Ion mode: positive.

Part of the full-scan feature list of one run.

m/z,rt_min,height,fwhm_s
639.161,15.46,1.0e1,3
548.517,15.47,5.4e1,12
520.480,15.47,3.3e1,14
453.788,15.47,2.8e1,3
595.611,15.47,2.4e1,3
468.450,15.47,2.4e1,5
124.965,15.47,2.0e1,6
284.913,15.47,4.5e1,26
630.590,15.47,3.4e1,6
616.580,15.48,3.9e1,5
523.496,15.48,3.2e1,6
678.676,15.48,2.7e1,4
704.700,15.48,1.9e1,5
495.459,15.48,1.7e1,6
702.693,15.48,1.6e1,6
490.442,15.48,1.4e1,4
507.461,15.48,1.4e1,4
541.225,15.48,1.2e1,4
109.520,15.48,1.1e1,7
245.885,15.49,4.3e1,4
650.663,15.49,3.9e1,7
453.782,15.49,3.7e1,12
553.559,15.49,3.1e1,4
637.635,15.49,2.2e1,3
492.455,15.49,2.1e1,3
649.656,15.49,1.9e1,5
618.586,15.50,4.5e1,7
526.531,15.50,4.2e1,3
539.539,15.50,3.4e1,6
438.387,15.50,1.0e1,6
508.487,15.51,4.2e1,17
560.516,15.51,3.6e1,4
621.627,15.51,2.3e1,5
582.590,15.52,4.7e1,5
596.613,15.52,4.3e1,3
644.614,15.52,3.7e1,11
525.520,15.52,2.8e1,11
589.551,15.52,2.8e1,5
102.012,15.52,7.1e0,5
534.498,15.53,4.5e1,13
546.488,15.53,4.2e1,8
600.543,15.53,3.1e1,5
541.561,15.53,2.0e1,5
461.371,15.53,9.1e0,4
674.650,15.53,3.3e1,4
518.464,15.53,2.1e1,7
167.985,15.53,1.4e1,4
124.089,15.53,9.1e0,6
634.624,15.54,4.4e1,13
686.653,15.54,2.5e1,10
521.483,15.54,2.2e1,13
645.621,15.54,2.1e1,4
170.100,15.54,9.1e0,3
632.623,15.55,4.4e1,8
624.629,15.55,4.2e1,7
574.538,15.55,4.2e1,4
614.555,15.55,3.3e1,5
646.628,15.55,3.3e1,2
146.985,15.55,2.7e1,3
631.601,15.55,2.5e1,5
601.553,15.55,2.0e1,5
656.623,15.55,1.9e1,4
675.643,15.55,1.6e1,6
689.674,15.55,1.5e1,4
371.300,15.55,1.4e1,3
500.513,15.55,1.3e1,3
522.500,15.56,4.8e1,3
540.541,15.56,4.7e1,4
145.956,15.56,4.2e1,6
591.560,15.56,3.7e1,4
658.631,15.56,3.2e1,12
665.661,15.56,2.4e1,6
556.582,15.56,1.9e1,5
928.251,15.56,1.4e1,7
467.279,15.56,1.1e1,6
112.088,15.56,1.1e1,5
394.351,15.56,8.7e0,5
586.524,15.57,2.4e1,4
573.516,15.57,1.8e1,5
635.630,15.58,3.4e1,9
593.579,15.58,2.9e1,7
621.611,15.58,2.5e1,3
113.967,15.58,2.0e1,9
712.682,15.58,2.0e1,6
464.404,15.58,1.4e1,3
506.463,15.58,2.7e1,5
615.553,15.58,2.6e1,7
103.956,15.58,2.5e1,8
413.274,15.58,1.6e1,6
795.531,15.58,1.1e1,5
650.661,15.59,4.3e1,7
647.630,15.59,2.6e1,5
528.547,15.59,2.3e1,5
468.455,15.59,1.9e1,4
664.661,15.60,3.4e1,4
586.532,15.60,3.3e1,15
639.644,15.60,2.5e1,5
575.533,15.60,2.2e1,4
559.498,15.60,1.9e1,11
470.470,15.60,1.8e1,4
186.983,15.61,5.1e1,23
546.499,15.61,3.3e1,11
549.521,15.61,3.2e1,7
101.009,15.61,2.8e1,5
715.683,15.61,1.3e1,3
618.598,15.62,5.1e1,13
588.553,15.62,4.9e1,5
662.656,15.62,4.1e1,7
649.646,15.62,2.5e1,9
519.460,15.62,1.7e1,4
113.962,15.62,1.4e1,4
719.720,15.62,1.3e1,5
593.589,15.63,4.3e1,10
560.527,15.63,3.3e1,4
651.646,15.63,2.6e1,9
561.523,15.63,2.4e1,2
256.915,15.63,1.7e1,6
478.427,15.63,1.7e1,4
313.909,15.63,1.5e1,4
574.535,15.64,4.9e1,4
623.630,15.64,2.8e1,15
688.658,15.64,2.8e1,7
605.592,15.64,2.5e1,5
541.558,15.64,2.3e1,4
408.370,15.64,1.0e1,5
539.536,15.64,3.6e1,6
595.613,15.64,2.8e1,5
558.514,15.64,2.7e1,4
483.474,15.64,2.2e1,9
700.675,15.64,2.1e1,5
217.105,15.64,1.4e1,3
444.440,15.64,7.3e0,3
101.509,15.65,3.6e1,10
644.604,15.65,3.5e1,7
492.457,15.65,2.3e1,4
102.130,15.65,1.8e1,5
657.600,15.65,1.7e1,3
485.494,15.65,1.6e1,3
109.518,15.65,1.1e1,3
610.627,15.66,4.9e1,3
534.506,15.66,4.5e1,7
223.987,15.66,3.8e1,6
624.632,15.66,3.8e1,10
145.958,15.66,3.7e1,5
626.554,15.66,2.3e1,6
453.789,15.66,2.3e1,5
506.469,15.67,3.8e1,5
551.535,15.67,3.7e1,12
146.982,15.67,3.1e1,7
742.724,15.67,8.1e0,4
652.674,15.68,3.6e1,11
638.651,15.68,3.5e1,3
642.599,15.68,2.9e1,5
525.523,15.68,2.3e1,4
514.525,15.68,1.9e1,4
282.904,15.68,1.0e1,4
102.096,15.68,1.0e1,5
636.636,15.69,5.5e1,4
602.564,15.69,4.7e1,17
565.550,15.69,4.4e1,17
661.638,15.69,2.5e1,4
518.459,15.69,2.4e1,6
639.664,15.69,2.3e1,8
183.963,15.69,1.3e1,8
117.963,15.69,1.3e1,4
716.205,15.69,1.2e1,4
455.338,15.69,1.0e1,4
516.449,15.69,9.1e0,4
659.632,15.69,2.1e1,4
429.408,15.69,2.1e1,8
665.645,15.69,1.9e1,4
380.324,15.69,1.4e1,3
512.509,15.70,4.1e1,4
605.579,15.70,3.2e1,6
645.615,15.70,2.5e1,5
656.610,15.70,2.3e1,10
527.549,15.70,1.9e1,3
575.539,15.71,2.4e1,5
509.497,15.71,2.0e1,5
548.516,15.72,5.2e1,12
560.528,15.72,4.0e1,3
603.578,15.72,3.7e1,5
496.483,15.72,3.3e1,7
656.620,15.72,2.6e1,5
532.480,15.72,2.4e1,5
626.656,15.72,2.4e1,7
663.641,15.72,2.2e1,3
547.499,15.72,2.2e1,8
530.472,15.72,2.0e1,4
643.604,15.72,1.6e1,4
646.622,15.73,4.7e1,11
662.648,15.73,4.5e1,6
628.581,15.73,3.5e1,13
672.648,15.73,3.0e1,11
101.969,15.73,1.1e1,4
124.088,15.73,9.1e0,4
591.564,15.74,5.0e1,7
551.528,15.74,3.8e1,3
553.542,15.74,3.7e1,4
589.550,15.74,3.2e1,4
666.688,15.74,2.7e1,7
357.259,15.74,2.3e1,4
371.281,15.74,1.4e1,9
117.961,15.74,1.3e1,5
170.094,15.74,1.0e1,9
660.638,15.75,4.2e1,3
595.600,15.75,3.5e1,5
407.331,15.75,2.6e1,3
514.534,15.75,1.9e1,6
716.697,15.75,1.8e1,3
506.462,15.75,3.2e1,2
535.493,15.75,2.1e1,8
710.677,15.75,1.5e1,4
588.545,15.76,4.8e1,19
145.954,15.76,2.9e1,7
623.620,15.76,2.9e1,5
525.532,15.76,2.8e1,6
541.536,15.76,2.6e1,5
559.476,15.76,1.9e1,5
427.350,15.76,1.9e1,3
484.391,15.76,1.8e1,7
556.479,15.76,1.7e1,6
507.479,15.76,1.3e1,6
557.591,15.76,1.1e1,5
510.499,15.77,5.5e1,12
539.539,15.77,3.1e1,5
617.583,15.77,3.0e1,7
559.494,15.77,1.7e1,9
574.535,15.78,4.1e1,4
498.499,15.78,3.4e1,7
391.285,15.78,1.6e1,3
556.571,15.79,2.9e1,4
583.600,15.79,2.7e1,5
453.774,15.79,2.1e1,5
492.450,15.79,2.0e1,7
691.702,15.79,1.9e1,5
689.684,15.79,1.7e1,6
454.441,15.79,1.1e1,4
113.971,15.79,1.0e1,8
553.557,15.80,3.7e1,3
587.543,15.80,2.6e1,5
680.691,15.80,2.4e1,4
509.470,15.80,2.1e1,7
507.465,15.80,2.1e1,4
629.587,15.80,1.8e1,4
100.961,15.80,1.4e1,8
563.532,15.80,4.0e1,16
581.581,15.80,3.7e1,7
525.525,15.80,3.5e1,4
652.649,15.80,3.3e1,4
716.192,15.80,1.3e1,9
397.218,15.81,5.3e1,4
577.550,15.81,4.1e1,20
591.554,15.81,3.8e1,3
607.595,15.81,3.8e1,3
615.565,15.81,2.6e1,4
413.272,15.81,2.0e1,8
530.457,15.81,1.5e1,5
648.644,15.82,5.2e1,12
560.518,15.82,4.6e1,3
619.588,15.82,3.5e1,6
182.193,15.82,3.3e1,15
628.572,15.82,3.1e1,10
520.485,15.82,3.1e1,9
494.461,15.82,3.0e1,7
542.567,15.82,2.8e1,4
556.581,15.82,2.8e1,6
730.716,15.82,1.9e1,4
442.434,15.82,1.0e1,6
596.604,15.83,5.1e1,7
512.515,15.83,4.4e1,10
635.622,15.83,3.6e1,11
572.515,15.83,3.5e1,9
496.488,15.83,3.3e1,7
339.350,15.83,2.8e1,6
661.634,15.83,2.7e1,7
101.011,15.83,2.6e1,11
706.709,15.83,2.2e1,6
689.664,15.83,1.9e1,5
102.126,15.83,1.4e1,3
625.535,15.83,8.6e0,5
616.586,15.84,5.4e1,9
650.654,15.84,5.0e1,3
610.619,15.84,4.8e1,4
663.651,15.84,2.7e1,6
675.657,15.84,2.5e1,4
663.462,15.84,1.6e1,7
571.492,15.84,1.4e1,5
632.605,15.85,5.2e1,4
145.959,15.85,3.7e1,6
569.584,15.85,2.8e1,5
705.709,15.85,1.6e1,10
170.100,15.85,1.3e1,6
581.586,15.86,4.2e1,2
688.665,15.86,2.8e1,4
642.596,15.86,2.5e1,5
643.619,15.86,1.6e1,6
470.470,15.86,1.4e1,4
545.464,15.86,1.3e1,6
450.398,15.86,1.2e1,3
662.659,15.86,4.7e1,4
702.681,15.86,2.5e1,4
661.644,15.86,2.4e1,7
502.438,15.86,1.2e1,7
539.539,15.87,3.3e1,5
570.602,15.87,2.8e1,4
587.535,15.87,2.5e1,4
742.693,15.87,1.1e1,3
678.674,15.88,3.7e1,3
628.587,15.88,3.5e1,3
537.525,15.88,2.8e1,7
732.713,15.88,1.3e1,4
644.611,15.89,4.5e1,17
546.499,15.89,3.9e1,12
563.523,15.89,3.5e1,10
532.478,15.89,3.3e1,9
677.663,15.89,2.9e1,5
355.279,15.89,1.0e1,5
630.592,15.90,4.8e1,32
688.677,15.90,3.1e1,4
583.592,15.90,2.9e1,9
484.482,15.90,2.2e1,5
645.625,15.90,2.2e1,6
691.694,15.90,1.5e1,4
567.565,15.91,4.4e1,23
535.506,15.91,2.8e1,6
521.486,15.91,2.4e1,6
712.661,15.91,2.0e1,13
548.511,15.91,4.9e1,8
740.690,15.91,1.7e1,4
124.089,15.91,9.3e0,7
614.558,15.92,3.4e1,6
384.345,15.92,2.7e1,9
597.614,15.92,2.3e1,7
273.170,15.92,1.2e1,4
616.573,15.93,4.8e1,3
553.539,15.93,4.3e1,5
611.623,15.93,3.8e1,8
617.591,15.93,2.9e1,4
649.646,15.93,2.9e1,5
927.262,15.93,2.3e1,4
102.129,15.93,1.8e1,10
250.172,15.93,8.1e0,7
638.655,15.94,4.7e1,5
560.512,15.94,4.4e1,9
496.480,15.94,3.9e1,3
591.569,15.94,3.8e1,13
553.561,15.94,3.3e1,7
520.479,15.94,3.1e1,5
715.217,15.94,2.3e1,4
718.716,15.94,1.8e1,3
110.019,15.94,1.7e1,12
655.599,15.94,1.5e1,5
593.585,15.95,4.3e1,6
623.628,15.95,4.0e1,16
586.535,15.95,3.8e1,10
113.015,15.95,3.6e1,17
653.680,15.95,2.1e1,5
619.579,15.96,3.9e1,5
686.651,15.96,3.6e1,11
509.477,15.96,2.1e1,8
596.612,15.97,5.6e1,5
610.618,15.97,5.5e1,6
607.599,15.97,4.6e1,7
551.530,15.97,4.6e1,18
146.980,15.97,3.8e1,12
555.559,15.97,3.7e1,9
609.598,15.97,3.5e1,5
645.612,15.97,2.5e1,4
357.271,15.97,2.0e1,5
480.452,15.97,2.0e1,8
662.667,15.97,4.4e1,5
704.704,15.97,2.8e1,10
413.276,15.97,2.8e1,3
523.353,15.97,2.0e1,4
105.956,15.97,1.7e1,4
744.704,15.97,1.1e1,5
506.473,15.98,2.7e1,9
453.783,15.98,1.8e1,3
399.311,15.98,1.5e1,3
555.439,15.98,8.1e0,4
182.190,15.99,3.1e1,13
496.490,15.99,3.1e1,3
615.556,15.99,2.2e1,6
720.736,15.99,1.7e1,6
441.332,15.99,1.5e1,6
466.438,15.99,1.4e1,5
112.089,15.99,1.0e1,5
624.642,16.00,5.5e1,8
651.648,16.00,3.8e1,5
688.662,16.00,3.7e1,3
684.645,16.00,2.8e1,6
665.662,16.00,2.6e1,6
136.020,16.00,1.8e1,4
536.524,16.01,5.3e1,5
565.547,16.01,4.5e1,13
182.967,16.01,4.2e1,4
508.488,16.01,3.9e1,6
600.571,16.01,3.4e1,6
589.549,16.01,3.1e1,16
